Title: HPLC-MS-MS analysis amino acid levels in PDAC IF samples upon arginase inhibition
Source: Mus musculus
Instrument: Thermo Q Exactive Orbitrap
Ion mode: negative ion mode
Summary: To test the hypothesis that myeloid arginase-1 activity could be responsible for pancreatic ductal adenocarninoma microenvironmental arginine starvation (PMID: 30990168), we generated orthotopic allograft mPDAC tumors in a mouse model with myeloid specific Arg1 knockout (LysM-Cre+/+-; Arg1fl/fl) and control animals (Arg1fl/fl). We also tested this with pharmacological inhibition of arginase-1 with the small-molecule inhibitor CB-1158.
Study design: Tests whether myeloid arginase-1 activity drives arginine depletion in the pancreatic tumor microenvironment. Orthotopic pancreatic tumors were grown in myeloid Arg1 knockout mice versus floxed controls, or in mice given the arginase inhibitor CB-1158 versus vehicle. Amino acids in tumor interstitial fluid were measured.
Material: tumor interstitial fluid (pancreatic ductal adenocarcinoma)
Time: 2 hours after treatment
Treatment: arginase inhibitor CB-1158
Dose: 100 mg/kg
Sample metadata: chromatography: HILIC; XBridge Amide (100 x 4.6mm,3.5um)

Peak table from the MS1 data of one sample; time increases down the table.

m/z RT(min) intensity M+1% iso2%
298.024 8.04 1.2e5 - -
288.975 8.04 1.2e5 - -
120.079 8.04 9.6e4 - -
346.990 8.04 8.6e4 - -
197.940 8.04 8.5e4 - -
207.969 8.04 6.9e4 - -
236.021 8.04 6.9e4 - -
148.065 8.04 4.9e4 - -
224.086 8.04 4.0e4 - -
131.046 8.06 6.0e5 - -
124.653 8.06 4.3e5 - -
116.076 8.06 2.8e5 - -
163.025 8.06 2.4e5 - -
499.051 8.06 2.3e5 - -
193.072 8.06 2.1e5 - -
316.035 8.06 2.0e5 - -
123.721 8.06 1.7e5 - -
134.028 8.06 1.3e5 - -
134.895 8.06 1.3e5 - -
168.981 8.06 1.2e5 - -
191.995 8.06 8.5e4 - -
157.051 8.06 7.4e4 - -
139.051 8.06 6.7e4 - -
81.953 8.06 5.2e4 - -
313.034 8.06 5.1e4 - -
124.023 8.09 5.8e5 - -
173.082 8.09 5.1e5 - -
124.056 8.09 4.2e5 - -
123.991 8.09 3.9e5 - -
181.029 8.09 1.7e5 - -
106.981 8.09 1.5e5 - -
374.037 8.09 1.4e5 - -
123.719 8.09 1.3e5 - -
171.066 8.09 1.2e5 - -
138.093 8.09 7.6e4 - -
411.994 8.09 5.3e4 - -
253.093 8.11 2.7e5 - -
89.084 8.11 7.5e4 - -
250.020 8.11 6.9e4 - -
170.046 8.11 6.8e4 - -
63.962 8.11 4.9e4 - -
297.047 8.11 4.7e4 - -
92.034 8.13 2.3e5 - -
334.082 8.13 1.8e5 - -
114.051 8.13 1.4e5 - -
259.130 8.13 1.3e5 - -
287.128 8.13 1.3e5 - -
156.912 8.13 9.2e4 - -
254.034 8.13 8.9e4 - -
94.991 8.13 7.8e4 - -
157.013 8.13 7.7e4 - -
287.099 8.13 6.2e4 - -
295.085 8.13 5.9e4 - -
159.030 8.16 4.9e5 - -
325.095 8.16 4.4e5 - -
89.034 8.16 3.7e5 - -
271.103 8.16 3.4e5 - -
324.098 8.16 1.2e5 - -
327.057 8.16 1.2e5 - -
345.104 8.16 9.6e4 - -
297.244 8.16 8.8e4 - -
370.058 8.16 8.5e4 - -
94.925 8.16 7.5e4 - -
203.093 8.16 6.5e4 - -
304.236 8.16 4.2e4 - -
317.109 8.18 4.1e5 14 -
128.072 8.18 3.8e5 - -
119.067 8.18 3.1e5 - -
159.066 8.18 3.0e5 - -
323.079 8.18 2.3e5 - -
175.061 8.18 2.0e5 - -
123.366 8.18 1.4e5 - -
160.912 8.18 1.3e5 - -
115.053 8.18 1.2e5 - -
175.025 8.18 1.1e5 - -
244.067 8.18 1.0e5 - -
371.137 8.18 9.8e4 - -
144.030 8.18 7.4e4 - -
285.083 8.18 7.4e4 - -
127.040 8.18 6.3e4 - -
187.061 8.18 5.7e4 - -
299.098 8.18 5.7e4 - -
94.981 8.18 5.3e4 - -
292.036 8.20 4.0e5 - -
88.634 8.20 2.5e5 - -
88.995 8.20 2.5e5 - -
89.418 8.20 2.5e5 - -
212.033 8.20 1.2e5 - -
118.030 8.20 1.2e5 - -
261.055 8.20 1.1e5 - -
203.083 8.20 9.3e4 - -
224.114 8.20 6.0e4 - -
224.023 8.20 5.4e4 - -
369.121 8.23 3.4e5 18 -
241.093 8.23 2.7e5 - -
353.096 8.23 2.0e5 - -
129.024 8.23 1.7e5 - -
204.034 8.23 1.6e5 - -
196.059 8.23 1.4e5 - -
364.092 8.23 1.1e5 - -
105.046 8.23 1.1e5 - -
191.056 8.23 1.1e5 - -
189.077 8.23 9.3e4 - -
368.125 8.23 8.1e4 - -
119.073 8.23 7.8e4 - -
155.046 8.23 4.6e4 - -
92.025 8.23 4.3e4 - -
290.088 8.23 3.9e4 - -
224.086 8.23 3.7e4 - -
335.050 8.25 4.6e5 - -
294.119 8.25 3.9e5 17 -
89.048 8.25 3.6e5 - -
179.047 8.25 2.0e5 - -
300.133 8.25 1.9e5 - -
233.030 8.25 1.4e5 - -
341.109 8.25 1.2e5 - -
173.045 8.25 1.2e5 - -
128.979 8.25 9.4e4 - -
311.099 8.25 8.6e4 - -
202.073 8.25 7.9e4 - -
222.111 8.25 7.2e4 - -
359.049 8.25 6.8e4 - -
209.030 8.28 5.4e5 - -
347.085 8.28 4.0e5 10 -
337.054 8.28 3.7e5 12 -
309.083 8.28 3.7e5 20 -
275.054 8.28 3.3e5 - -
168.019 8.28 2.9e5 - -
218.067 8.28 1.8e5 - -
169.008 8.28 1.7e5 - -
98.007 8.28 1.5e5 - -
264.058 8.28 1.4e5 - -
205.053 8.28 1.4e5 - -
315.042 8.28 1.3e5 - -
296.135 8.28 1.0e5 - -
139.026 8.28 9.9e4 - -
217.019 8.28 8.7e4 - -
277.033 8.28 7.8e4 - -
140.986 8.28 7.5e4 - -
322.083 8.28 7.2e4 - -
178.993 8.28 6.2e4 - -
255.072 8.28 5.7e4 - -
126.056 8.28 5.6e4 - -
88.965 8.28 5.0e4 - -
100.004 8.28 4.9e4 - -
146.054 8.28 4.0e4 - -
242.052 8.30 5.8e5 - -
111.009 8.30 5.3e5 - -
359.120 8.30 2.7e5 - -
408.145 8.30 2.1e5 - -
89.418 8.30 2.0e5 - -
83.014 8.30 1.9e5 - -
99.045 8.30 1.7e5 - -
321.081 8.30 1.5e5 - -
152.986 8.30 1.0e5 - -
116.929 8.30 7.8e4 - -
283.103 8.30 6.7e4 - -
183.016 8.30 6.4e4 - -
130.999 8.30 6.0e4 - -
325.114 8.30 5.7e4 - -
282.119 8.30 5.4e4 - -
213.571 8.30 5.2e4 - -
126.905 8.30 4.3e4 - -
95.014 8.33 2.2e5 - -
222.062 8.33 1.5e5 - -
88.012 8.33 8.2e4 - -
129.173 8.33 5.8e4 - -
223.997 8.33 5.8e4 - -
435.032 8.33 4.4e4 - -
102.056 8.35 6.1e5 - -
116.973 8.35 4.2e5 - -
366.109 8.35 4.1e5 - -
125.024 8.35 3.7e5 - -
89.035 8.35 3.2e5 - -
88.936 8.35 3.1e5 - -
371.083 8.35 2.6e5 - -
132.946 8.35 2.4e5 - -
120.012 8.35 2.2e5 - -
187.109 8.35 1.8e5 - -
277.051 8.35 1.3e5 - -
223.020 8.35 1.3e5 - -
107.035 8.35 1.2e5 - -
300.076 8.35 1.0e5 - -
283.030 8.35 1.0e5 - -
179.308 8.35 8.8e4 - -
178.076 8.35 8.6e4 - -
200.056 8.35 8.1e4 - -
178.804 8.35 7.6e4 - -
215.363 8.35 6.9e4 - -
197.007 8.35 6.7e4 - -
214.946 8.35 6.4e4 - -
97.029 8.35 6.2e4 - -
214.701 8.35 6.1e4 - -
215.016 8.35 5.8e4 - -
203.056 8.35 5.6e4 - -
157.006 8.35 2.8e4 - -
89.001 8.37 4.5e5 - -
135.045 8.37 1.8e5 - -
238.994 8.37 1.0e5 - -
245.114 8.37 9.5e4 - -
253.217 8.37 9.0e4 - -
134.944 8.37 7.8e4 - -
286.060 8.37 4.1e4 - -
85.005 8.37 3.2e4 - -
308.099 8.40 4.1e5 12 -
375.115 8.40 3.5e5 - -
207.051 8.40 2.3e5 - -
195.042 8.40 2.3e5 - -
118.969 8.40 1.1e5 - -
195.124 8.40 7.5e4 - -
383.101 8.40 7.5e4 - -
194.976 8.40 7.0e4 - -
69.994 8.40 2.8e4 - -
127.001 8.42 7.2e5 - -
89.048 8.42 4.8e5 - -
74.033 8.42 2.4e5 - -
157.994 8.42 2.3e5 18 -
221.067 8.42 2.1e5 - -
199.022 8.42 1.9e5 - -
238.093 8.42 1.5e5 - -
156.001 8.42 1.1e5 - -
143.021 8.42 8.6e4 - -
159.077 8.42 7.8e4 - -
136.991 8.42 7.1e4 - -
236.978 8.42 5.2e4 - -
195.337 8.42 5.1e4 - -
197.022 8.42 4.9e4 - -
126.031 8.42 4.7e4 - -
73.046 8.42 3.2e4 - -
141.062 8.42 2.9e4 - -
288.076 8.45 3.0e5 - -
89.018 8.45 2.3e5 - -
257.043 8.45 1.5e5 - -
268.104 8.45 1.3e5 - -
117.611 8.45 1.2e5 - -
207.015 8.45 7.8e4 - -
353.157 8.45 6.7e4 - -
145.087 8.45 3.3e4 - -
121.033 8.45 3.3e4 - -
117.016 8.47 6.3e5 - -
117.014 8.47 3.4e5 - -
117.053 8.47 3.2e5 - -
116.986 8.47 2.3e5 - -
117.005 8.47 1.6e5 - -
117.035 8.47 1.5e5 - -
116.975 8.47 1.3e5 - -
116.433 8.47 1.2e5 - -
132.868 8.47 8.9e4 - -
125.900 8.47 8.6e4 - -
114.936 8.47 8.4e4 - -
190.015 8.47 6.0e4 - -
195.126 8.47 6.0e4 - -
127.897 8.47 4.7e4 - -
387.078 8.47 4.4e4 - -
128.053 8.47 3.6e4 - -
92.035 8.49 2.0e5 - -
117.026 8.49 1.4e5 - -
116.431 8.49 1.0e5 - -
117.029 8.49 1.0e5 - -
110.008 8.49 7.3e4 - -
116.756 8.49 5.1e4 - -
66.018 8.49 3.7e4 - -
261.073 8.49 3.2e4 - -
200.020 8.49 2.8e4 - -
212.054 8.49 2.7e4 - -
117.023 8.52 7.1e5 - -
116.985 8.52 3.4e5 - -
117.025 8.52 2.7e5 - -
309.046 8.52 2.1e5 - -
117.012 8.52 1.9e5 - -
63.962 8.52 1.4e5 - -
158.912 8.52 1.2e5 - -
196.075 8.52 1.1e5 - -
114.020 8.52 8.4e4 - -
100.012 8.52 8.3e4 - -
291.036 8.52 7.8e4 - -
117.283 8.52 6.0e4 - -
64.970 8.52 5.7e4 - -
134.865 8.52 5.0e4 - -
243.062 8.52 3.7e4 - -
146.082 8.54 6.1e5 10 -
173.093 8.54 4.8e5 - -
170.044 8.54 3.8e5 - -
186.017 8.54 2.8e5 - -
117.054 8.54 2.5e5 - -
132.067 8.54 2.5e5 - -
96.970 8.54 1.9e5 - -
310.126 8.54 1.5e5 - -
228.993 8.54 1.5e5 - -
365.136 8.54 1.3e5 - -
206.103 8.54 1.1e5 - -
310.115 8.54 7.2e4 - -
184.028 8.54 6.1e4 - -
249.145 8.54 5.3e4 - -
130.957 8.54 5.3e4 - -
166.023 8.54 5.2e4 - -
134.895 8.54 5.2e4 - -
143.054 8.54 5.2e4 - -
156.030 8.54 5.1e4 - -
246.030 8.54 4.9e4 - -
185.093 8.54 4.5e4 - -
138.020 8.54 4.4e4 - -
227.201 8.54 4.3e4 - -
95.025 8.54 4.1e4 - -
298.114 8.57 4.5e5 - -
142.999 8.57 2.5e5 - -
177.041 8.57 2.0e5 - -
291.167 8.57 1.8e5 - -
188.021 8.57 9.4e4 - -
88.426 8.57 8.7e4 - -
87.658 8.57 8.6e4 - -
203.995 8.57 7.3e4 - -
98.967 8.57 6.6e4 - -
169.877 8.57 6.0e4 - -
250.129 8.57 5.7e4 - -
203.056 8.57 5.3e4 - -
257.066 8.57 5.3e4 - -
190.025 8.57 5.2e4 - -
253.056 8.57 5.2e4 - -
116.935 8.57 5.2e4 - -
358.135 8.57 5.1e4 - -
241.092 8.57 4.8e4 - -
175.073 8.57 4.7e4 - -
138.988 8.57 3.4e4 - -
303.125 8.59 2.0e5 - -
166.039 8.59 1.6e5 - -
160.025 8.59 1.1e5 - -
283.114 8.59 9.6e4 - -
310.078 8.59 8.7e4 - -
88.427 8.59 8.5e4 - -
166.015 8.59 8.1e4 - -
87.657 8.59 7.8e4 - -
127.999 8.59 5.0e4 - -
226.012 8.59 3.5e4 - -
212.065 8.61 3.2e5 - -
228.039 8.61 2.8e5 - -
261.131 8.61 2.6e5 - -
299.088 8.61 1.3e5 - -
131.059 8.61 1.2e5 - -
143.072 8.61 1.1e5 - -
91.044 8.61 1.1e5 - -
287.076 8.61 8.2e4 - -
253.050 8.61 7.2e4 - -
180.088 8.61 5.8e4 - -
205.064 8.61 5.7e4 - -
167.878 8.61 5.6e4 - -
168.036 8.61 5.5e4 - -
138.971 8.61 4.8e4 - -
220.094 8.61 4.7e4 - -
279.156 8.61 4.3e4 - -
306.077 8.64 4.6e5 15 -
345.144 8.64 3.0e5 - -
118.046 8.64 2.2e5 - -
133.032 8.64 2.1e5 - -
89.037 8.64 1.7e5 - -
200.054 8.64 1.5e5 - -
122.025 8.64 1.0e5 - -
249.120 8.64 9.8e4 - -
321.050 8.64 8.2e4 - -
157.087 8.64 6.2e4 - -
132.695 8.64 5.6e4 - -
166.984 8.64 4.7e4 - -
157.123 8.64 3.6e4 - -
132.996 8.66 3.0e5 38 -
92.034 8.66 1.7e5 - -
216.028 8.66 1.5e5 - -
88.018 8.66 1.2e5 - -
398.120 8.66 1.1e5 - -
75.013 8.66 9.2e4 - -
315.071 8.66 6.5e4 - -
88.050 8.66 4.8e4 - -
122.058 8.68 4.2e5 - -
380.165 8.68 3.1e5 - -
72.009 8.68 2.9e5 - -
133.022 8.68 2.6e5 - -
132.301 8.68 1.6e5 - -
390.117 8.68 1.3e5 - -
122.065 8.68 9.7e4 - -
119.048 8.68 9.2e4 - -
88.012 8.68 4.8e4 - -
117.455 8.68 3.6e4 - -
375.154 8.71 7.3e5 11 -
324.094 8.71 6.4e5 15 -
275.021 8.71 4.6e5 10 -
170.053 8.71 4.5e5 - -
346.128 8.71 4.0e5 - -
146.093 8.71 3.2e5 - -
281.249 8.71 2.9e5 - -
184.002 8.71 1.6e5 - -
88.635 8.71 1.6e5 - -
414.094 8.71 1.4e5 - -
128.030 8.71 1.3e5 - -
441.105 8.71 9.0e4 - -
287.086 8.71 7.6e4 - -
189.088 8.71 7.0e4 - -
146.413 8.71 6.8e4 - -
321.095 8.71 6.6e4 - -
239.034 8.71 5.1e4 - -
128.074 8.71 5.0e4 - -
224.086 8.71 3.3e4 - -
